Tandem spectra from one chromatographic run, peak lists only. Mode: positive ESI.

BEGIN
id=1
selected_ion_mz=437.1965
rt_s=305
94.067/52
105.037/51
108.025/46
156.985/43
168.991/53
169.923/43
187.103/52
325.150/56
332.105/46
354.883/50
378.204/59
390.043/46
435.380/43
437.197/999
END

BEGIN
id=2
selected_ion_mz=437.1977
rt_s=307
211.064/44
254.992/28
276.100/33
321.224/32
372.351/28
404.184/29
410.376/33
413.037/29
413.919/28
433.864/28
434.386/132
434.901/30
435.414/33
437.196/999
END

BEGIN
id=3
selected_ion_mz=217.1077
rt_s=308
109.101/54
124.075/95
155.005/93
157.888/74
158.980/98
195.046/105
215.100/132
217.108/999
END

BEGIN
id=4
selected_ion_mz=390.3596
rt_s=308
105.075/131
160.080/115
209.075/123
217.197/121
232.871/115
251.296/138
264.813/111
273.085/121
277.182/121
325.853/113
333.175/113
358.870/170
371.232/119
390.360/999
END

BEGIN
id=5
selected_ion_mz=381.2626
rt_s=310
101.953/102
124.976/104
154.970/114
183.104/125
215.039/109
271.156/106
331.939/106
339.183/130
339.224/114
341.183/126
342.192/106
357.187/139
357.237/130
381.264/999
END

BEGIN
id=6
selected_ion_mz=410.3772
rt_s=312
200.072/111
305.233/114
314.889/120
321.204/114
338.347/231
339.227/310
363.250/104
367.374/119
376.325/225
390.212/111
393.351/188
393.412/115
394.363/160
410.378/999
END

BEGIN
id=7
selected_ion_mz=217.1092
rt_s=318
106.939/40
109.877/88
117.061/78
132.904/64
155.821/67
177.880/63
184.093/94
215.093/111
217.108/999
END

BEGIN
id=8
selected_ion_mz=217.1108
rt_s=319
82.110/58
123.124/72
123.960/75
127.113/75
128.047/97
135.119/78
153.945/71
174.969/83
180.142/87
215.094/94
215.263/75
217.108/999
END

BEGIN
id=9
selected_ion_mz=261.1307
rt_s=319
122.974/56
127.041/67
132.067/79
140.002/70
147.834/64
167.837/59
178.900/67
187.136/56
216.052/68
218.950/76
224.056/55
227.850/81
246.226/71
261.134/999
END

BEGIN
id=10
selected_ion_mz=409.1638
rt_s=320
92.859/95
136.068/83
171.930/83
231.177/85
273.993/86
296.041/93
339.221/202
359.092/77
367.367/83
376.322/88
392.013/81
397.375/78
407.269/79
409.165/999
END

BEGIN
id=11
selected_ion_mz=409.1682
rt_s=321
162.949/50
238.083/54
306.256/47
317.240/42
321.178/42
321.211/95
329.952/43
339.234/63
343.238/43
357.238/83
358.166/45
367.009/44
394.364/59
409.164/999
END

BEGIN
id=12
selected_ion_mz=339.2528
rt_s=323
177.067/98
185.013/103
254.154/105
259.756/103
278.090/98
283.265/100
289.072/98
300.860/109
305.240/106
318.226/111
322.216/156
337.076/306
337.235/212
339.255/999
END

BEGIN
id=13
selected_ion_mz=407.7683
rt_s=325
95.092/598
113.995/666
145.064/598
191.064/685
228.100/646
266.284/627
276.143/940
282.108/637
322.219/627
323.203/676
339.225/774
340.226/999
366.826/666
391.820/715
END

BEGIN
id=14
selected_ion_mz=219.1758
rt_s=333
100.028/97
117.962/91
119.090/77
120.054/101
135.932/90
163.117/101
174.998/107
187.120/97
201.174/80
211.050/74
214.252/63
217.018/82
217.107/999
219.177/306
END

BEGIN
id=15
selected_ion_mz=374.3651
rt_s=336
127.115/132
133.093/139
144.036/151
167.145/117
199.173/117
217.082/117
249.150/115
271.044/115
317.166/141
331.200/122
347.329/168
354.301/168
355.194/127
374.367/999
END

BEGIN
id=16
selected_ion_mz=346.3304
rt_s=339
80.113/148
115.079/123
195.037/153
208.093/192
233.067/121
243.050/128
257.839/141
262.024/135
273.078/146
289.154/153
296.043/150
327.270/137
339.226/180
346.335/999
END

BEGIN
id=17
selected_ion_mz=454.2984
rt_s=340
119.088/114
173.080/106
177.120/105
257.035/120
279.206/106
285.275/166
311.261/105
313.276/999
314.285/285
321.206/142
414.081/109
428.705/125
437.281/112
451.266/150
END

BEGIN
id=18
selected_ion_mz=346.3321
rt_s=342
136.064/100
136.122/104
142.999/98
178.116/109
230.996/105
281.961/102
283.279/102
290.220/102
301.223/111
307.266/100
309.250/94
321.213/96
331.250/145
346.335/999
END

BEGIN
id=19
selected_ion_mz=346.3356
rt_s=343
228.064/131
248.905/88
280.240/99
283.171/92
284.297/106
285.294/112
288.164/104
305.216/108
305.245/155
321.203/162
328.206/121
339.222/110
344.219/117
346.334/999
END

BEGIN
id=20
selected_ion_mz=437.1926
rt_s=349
136.064/77
158.131/81
220.959/77
303.689/118
313.208/87
321.206/77
339.211/77
353.282/78
379.656/105
392.230/83
400.128/91
413.227/90
415.162/81
437.196/999
END

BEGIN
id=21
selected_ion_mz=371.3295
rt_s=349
199.187/142
235.165/117
252.189/133
265.218/109
267.054/111
268.266/999
269.267/146
293.182/100
308.268/96
310.139/98
312.051/94
328.137/120
339.244/98
371.330/157
END

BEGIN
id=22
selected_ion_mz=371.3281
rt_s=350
133.090/138
169.835/166
210.199/121
223.069/133
245.048/176
268.264/999
269.008/169
269.269/292
270.279/121
283.158/123
296.112/140
330.118/130
333.150/154
369.284/140
END

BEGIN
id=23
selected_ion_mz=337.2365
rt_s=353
120.080/69
141.020/75
147.117/71
164.938/89
227.134/88
238.148/69
272.940/78
298.234/88
301.136/93
303.121/69
321.209/109
322.213/76
335.229/93
337.238/999
END

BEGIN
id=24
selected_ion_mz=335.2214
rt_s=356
91.055/102
136.999/106
141.134/120
169.990/99
185.014/120
199.932/109
211.076/111
241.116/118
245.201/111
257.067/115
291.125/97
302.169/100
317.220/115
335.223/999
END

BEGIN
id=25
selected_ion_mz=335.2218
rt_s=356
133.097/103
149.068/80
182.996/89
198.186/103
207.061/82
221.122/89
249.200/93
255.132/79
267.093/80
307.123/79
308.044/85
319.302/92
333.198/172
335.223/999
END

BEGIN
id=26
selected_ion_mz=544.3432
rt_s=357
104.111/195
111.086/198
181.932/200
227.055/209
227.202/192
315.178/198
402.283/178
423.164/178
455.161/192
459.688/189
485.272/283
486.269/261
497.838/195
544.339/999
END

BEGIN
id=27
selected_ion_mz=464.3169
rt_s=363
155.015/71
167.114/66
198.057/101
269.158/67
274.714/67
292.302/157
358.742/78
439.152/83
446.305/158
447.310/104
451.215/73
460.660/69
462.263/81
464.318/999
END

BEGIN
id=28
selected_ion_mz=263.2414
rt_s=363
98.927/67
109.103/62
119.088/67
121.100/65
124.121/65
161.131/64
165.163/70
222.909/71
223.105/66
226.106/62
249.065/62
260.983/83
261.133/999
263.239/95
END

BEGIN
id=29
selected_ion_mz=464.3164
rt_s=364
107.095/160
166.161/167
171.037/163
280.240/163
310.317/232
340.204/151
350.651/186
363.144/151
367.100/184
407.242/175
425.877/163
439.146/194
459.760/184
464.317/999
END

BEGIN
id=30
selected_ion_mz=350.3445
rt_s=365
120.003/78
136.065/71
179.070/76
197.870/66
211.105/86
240.240/69
249.178/74
261.902/72
296.820/74
318.187/90
321.210/74
346.658/66
348.242/67
350.345/999
END

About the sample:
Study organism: Homo sapiens
Acquired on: maXis
Title: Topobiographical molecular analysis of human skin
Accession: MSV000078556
